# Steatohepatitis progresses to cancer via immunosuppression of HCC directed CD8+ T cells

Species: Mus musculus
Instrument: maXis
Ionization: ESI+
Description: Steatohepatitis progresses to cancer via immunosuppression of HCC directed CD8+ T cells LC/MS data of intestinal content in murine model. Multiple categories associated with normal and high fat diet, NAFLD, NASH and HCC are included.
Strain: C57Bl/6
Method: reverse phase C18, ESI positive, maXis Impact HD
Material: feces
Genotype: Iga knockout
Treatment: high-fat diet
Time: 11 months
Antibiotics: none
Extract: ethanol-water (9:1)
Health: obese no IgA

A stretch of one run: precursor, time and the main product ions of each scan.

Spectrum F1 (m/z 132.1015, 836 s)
86.0950 100
87.0944 5
111.0198 16
132.1002 82

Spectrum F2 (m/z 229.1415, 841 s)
118.9656 8
119.9768 19
137.9868 8
143.9928 9
145.9495 10
149.0866 8
163.9557 7
173.9621 8
186.9802 12
199.0777 8
201.1432 10
229.1419 100

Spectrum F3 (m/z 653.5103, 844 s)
135.1165 1
175.1090 1
191.1298 1
194.1301 3
205.1633 1
214.1410 1
215.1494 2
236.1438 1
275.1656 1
282.2790 1
289.1799 1
308.2766 2
346.2468 8
347.2607 2
368.1830 1
400.2631 1
423.9619 1
543.4254 1
586.5268 2
651.4340 1
651.4889 2
653.5125 100

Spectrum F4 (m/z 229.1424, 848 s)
91.9803 8
119.9697 9
131.9873 7
137.9824 9
142.9874 5
158.0515 14
163.9594 11
186.9782 25
188.1168 6
229.1408 100

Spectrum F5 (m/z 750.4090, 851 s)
132.0971 6
390.2823 5
680.5586 5
693.2977 5
693.3394 7
694.3514 5
695.3442 4
704.4781 4
709.3781 100
709.5607 6
710.3839 45
711.3799 43
712.3779 18
713.3911 5
746.5132 12
746.8489 7
747.5182 7
747.6022 5
750.4128 9

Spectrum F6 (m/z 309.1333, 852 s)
107.0851 12
109.1000 9
124.0890 10
125.0978 7
172.0343 5
173.1322 8
175.0259 12
211.1780 10
241.2141 12
243.2236 17
262.0899 6
264.2436 9
288.1085 11
307.0963 7
307.1552 10
307.2647 17
307.2903 12
309.1321 100

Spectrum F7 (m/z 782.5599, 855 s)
86.0913 27
101.0712 46
117.0946 28
125.0021 40
146.9819 87
163.0446 25
184.0734 51
198.9910 34
222.0588 27
273.1974 42
301.2254 26
577.4825 27
578.5245 30
599.5016 100
600.4954 68
723.4880 50
723.5365 30
737.5409 28
746.2027 26
764.7024 33
778.5052 27
779.5374 54

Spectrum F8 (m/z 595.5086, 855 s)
136.1143 6
148.1114 7
264.2703 19
280.2966 7
282.2795 12
287.1491 6
299.2963 6
300.2946 16
310.3105 15
328.3245 36
359.3343 6
364.1412 7
433.2928 5
470.4225 8
529.5217 6
549.4730 7
575.5504 10
576.5731 14
577.5859 7
592.5218 5
593.4891 13
595.5031 100

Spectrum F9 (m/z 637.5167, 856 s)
97.1006 3
118.0833 3
223.2092 3
267.1125 3
275.2716 2
308.2645 3
330.2566 22
331.2606 5
355.2785 3
378.1064 3
434.3905 2
547.5050 2
590.5489 3
599.5461 3
602.5661 3
634.3699 5
634.4430 15
634.4818 21
634.5618 3
635.4075 3
635.4975 31
637.5170 100

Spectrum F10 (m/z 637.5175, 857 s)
235.9219 3
264.2469 2
273.1831 3
275.2071 2
282.2696 2
309.2657 2
330.2545 5
519.5258 2
572.5108 2
574.5367 2
604.8816 2
622.5265 2
628.0907 2
629.4575 3
629.9780 2
634.3643 3
634.4627 14
634.4799 14
634.5528 3
635.4122 3
635.4992 21
637.5178 100

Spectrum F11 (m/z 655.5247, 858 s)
186.1315 3
305.8741 5
447.2931 3
653.5118 77
655.5280 100

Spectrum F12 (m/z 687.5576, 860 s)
90.9727 7
102.1326 6
200.1567 5
395.0524 5
409.2739 5
427.2940 5
611.4087 6
617.5118 14
618.5101 4
631.4618 6
667.4576 14
667.5079 4
667.7935 10
667.8735 7
668.1350 5
668.4430 4
681.8038 6
684.5541 14
685.5410 42
685.6069 9
685.7938 5
687.5526 100

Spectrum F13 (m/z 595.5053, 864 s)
171.1197 4
201.1414 3
264.2757 5
282.2856 7
282.3213 3
283.0248 4
299.3226 3
311.3144 3
323.2891 4
328.3190 11
339.2888 3
464.4648 4
529.4916 4
554.3718 3
575.5506 6
576.5834 6
577.4606 3
581.0702 5
592.4758 11
592.5420 3
593.4775 4
595.5057 100

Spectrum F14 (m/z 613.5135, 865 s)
119.0894 3
133.1039 4
151.1515 5
181.1652 4
223.1350 5
260.0710 4
263.1614 4
298.9996 3
357.3251 4
363.2445 4
445.4421 4
473.4014 4
475.4257 4
513.4265 4
526.4736 5
610.4806 5
610.5306 5
611.3995 4
611.4570 7
611.5001 28
611.8592 4
613.5125 100

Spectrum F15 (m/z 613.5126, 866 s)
129.0698 5
133.0944 4
147.1132 3
159.1150 3
177.1638 3
189.1664 4
198.2021 4
201.1612 3
251.2089 4
263.1359 3
280.2619 5
347.3036 3
387.0888 4
408.2492 6
431.3942 3
473.3836 5
513.4193 6
570.4938 3
571.5002 3
611.3205 8
611.5021 37
613.5169 100

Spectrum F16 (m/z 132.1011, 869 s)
86.0741 14
86.0948 93
87.0836 8
115.9584 6
116.9739 7
121.9658 13
123.9595 13
132.1022 100

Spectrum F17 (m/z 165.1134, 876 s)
84.0787 6
97.0738 3
106.9115 6
109.0752 3
123.0891 5
124.0882 7
125.0837 6
147.0950 5
148.0697 4
165.1159 100

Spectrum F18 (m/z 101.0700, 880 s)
88.9996 6
98.0052 27
99.0067 3
101.0694 100

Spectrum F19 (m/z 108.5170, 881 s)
77.9974 25
87.0041 100
87.9994 9
91.9588 13
96.0102 56
97.0073 14
97.9514 16
98.0157 66
99.0099 17
106.0073 20

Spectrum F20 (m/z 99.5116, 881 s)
77.9987 9
78.9976 11
87.0036 9
88.0039 76
89.0000 33
92.9516 12
96.0088 17
97.0083 100
97.1043 8
98.0045 69

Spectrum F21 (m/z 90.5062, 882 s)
77.9974 11
78.9975 44
79.0159 7
82.0130 9
83.9952 8
87.0017 87
88.0038 100
89.0001 15

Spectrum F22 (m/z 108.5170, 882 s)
77.9867 5
82.0616 6
86.0029 4
87.0024 85
88.0064 10
89.0074 20
90.9456 4
92.9464 4
93.0032 6
95.0294 5
96.0083 42
96.0288 5
97.0102 6
98.0126 100
99.9428 9
105.0124 8
106.0155 6

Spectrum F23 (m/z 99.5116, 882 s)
78.9978 12
83.9961 7
84.9329 8
87.0030 25
88.0036 48
88.1088 4
89.0015 6
89.9503 5
91.0103 5
92.9447 5
96.0093 48
97.0094 100
98.0066 27

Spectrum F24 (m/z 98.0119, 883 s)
77.9980 23
78.9820 7
78.9961 15
79.0377 6
87.0029 100
88.0032 82
90.9489 23
92.9403 11
95.0086 7
96.0089 83
98.0090 30

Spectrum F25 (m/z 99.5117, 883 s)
77.9980 10
78.9988 8
82.9944 5
87.0046 22
88.0033 51
88.0218 7
90.9459 5
91.0094 4
96.0079 32
97.0084 100
97.9057 6
98.0046 22

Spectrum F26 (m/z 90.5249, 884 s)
77.9941 14
78.9957 6
79.0168 16
82.0132 7
82.9927 6
87.0032 100
87.0345 8
88.0023 45
88.0222 25
88.9977 8

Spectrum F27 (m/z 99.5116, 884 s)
74.9343 7
77.9949 7
78.9972 9
79.0157 15
82.9939 6
87.0027 88
88.0040 51
88.9997 5
90.9484 11
92.0045 5
92.9986 6
96.0103 43
97.0084 100
98.0058 17

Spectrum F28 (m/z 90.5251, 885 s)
78.9977 10
79.0178 16
87.0030 100
88.0027 84
88.0204 23

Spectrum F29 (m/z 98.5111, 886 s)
77.9932 17
78.9948 11
87.0014 85
88.0052 27
90.0059 14
90.9476 7
96.0069 74
97.0083 100

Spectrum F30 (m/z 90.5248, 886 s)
77.9962 7
78.9960 8
79.0173 17
80.0137 4
87.0035 100
88.0019 32
88.0222 54

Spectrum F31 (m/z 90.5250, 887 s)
77.9976 14
78.9974 4
79.0160 10
87.0027 100
87.0758 5
88.0053 19
88.0222 16
88.9917 4

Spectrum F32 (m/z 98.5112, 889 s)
75.9325 8
78.9979 8
86.0077 22
87.0029 100
88.0003 12
88.0224 7
94.0089 5
96.0080 56
96.0510 5

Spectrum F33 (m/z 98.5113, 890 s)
77.9980 8
78.9974 8
86.0056 5
86.0266 7
87.0036 100
88.0050 8
90.9466 7
93.0004 6
93.9528 5
95.0162 13
96.0089 68
97.0081 17

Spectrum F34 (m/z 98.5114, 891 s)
77.9973 15
86.0056 5
87.0041 100
88.0029 14
90.9448 15
96.0080 53
96.9851 5
97.0102 17

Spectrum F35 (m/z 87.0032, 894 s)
75.0090 14
80.0137 9
82.9761 5
84.0146 100
87.0037 11

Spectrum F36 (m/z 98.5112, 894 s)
77.9977 21
86.0040 8
87.0032 100
90.9473 11
95.0116 12
96.0087 83
97.0078 7

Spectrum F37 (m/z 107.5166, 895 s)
75.0078 11
82.9777 8
84.0147 34
84.1210 6
86.0044 48
87.0040 8
87.0184 9
93.0195 100
94.0215 9
95.0103 20
96.0213 14
97.9554 5
98.0119 10
105.0109 10
105.0273 20

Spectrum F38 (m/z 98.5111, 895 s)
77.9982 9
86.0060 4
87.0031 100
96.0082 64

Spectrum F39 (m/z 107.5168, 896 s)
84.0129 46
86.0052 72
87.0034 27
93.0194 100
94.0216 10
95.0307 8
96.0016 14
96.0170 21
97.9545 10
102.0166 9

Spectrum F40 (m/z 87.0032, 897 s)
76.9979 3
77.9973 12
82.9934 1
84.9582 9
84.9813 2
87.0029 100

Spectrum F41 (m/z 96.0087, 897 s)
77.9980 4
86.0047 6
87.0035 100
90.9459 12
96.0086 37

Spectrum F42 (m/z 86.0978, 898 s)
77.9976 91
78.9994 100
82.9783 94
84.0776 72

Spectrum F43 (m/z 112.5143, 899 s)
77.0692 6
77.9974 12
79.9959 13
87.0034 48
88.0044 43
88.9535 6
89.0017 12
90.9469 100
93.0193 12
96.0075 31
97.0090 50
98.0053 11
99.0120 46
99.9494 12
100.0097 10
100.9432 31
103.0271 10
106.0152 24
107.0129 11
108.0157 6
108.9577 8
110.0187 6

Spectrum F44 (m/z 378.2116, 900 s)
96.9424 11
128.9681 13
131.0855 11
138.9831 17
152.9992 20
164.9953 14
178.0107 11
189.0281 13
200.0242 26
268.9122 11
283.2977 12
287.2501 12
306.3221 10
335.1683 49
337.1833 60
338.1884 21
343.8408 12
353.3457 12
353.8509 11
355.1953 100
356.0808 10
356.2069 32

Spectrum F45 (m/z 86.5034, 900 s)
74.9350 11
77.9979 16
78.9966 20
84.9382 23
84.9578 100

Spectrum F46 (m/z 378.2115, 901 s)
98.9750 9
128.9914 10
133.1000 9
153.0041 22
178.9956 9
188.8788 9
192.9949 9
228.9444 11
278.0548 9
291.1157 12
310.0488 10
315.1656 16
334.1558 12
335.1715 63
336.1810 18
337.1945 30
353.1802 17
353.2787 14
355.1250 16
355.1948 100
355.3351 9
356.1909 11

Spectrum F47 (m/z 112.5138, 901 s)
77.9969 11
78.9987 10
80.0069 7
87.0039 82
88.0035 26
90.9464 100
91.9480 12
93.0208 10
96.0082 19
97.0083 92
97.9678 6
98.0069 12
98.9491 8
99.0127 18
99.9475 43
100.9460 27
102.9501 8
106.0135 24
107.0127 16
108.9587 14
109.0182 11
109.9410 10

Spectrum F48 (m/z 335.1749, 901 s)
131.0052 71
189.8504 61
191.1462 76
195.9932 61
197.8910 57
198.8849 84
207.0070 59
207.0807 100
222.8873 67
227.2039 65
234.9017 100
240.8969 59
241.9083 65
243.9288 57
251.0967 61
251.8602 73
253.8918 76
281.9142 86
286.8862 67
307.1516 61
309.9348 59
333.1387 80
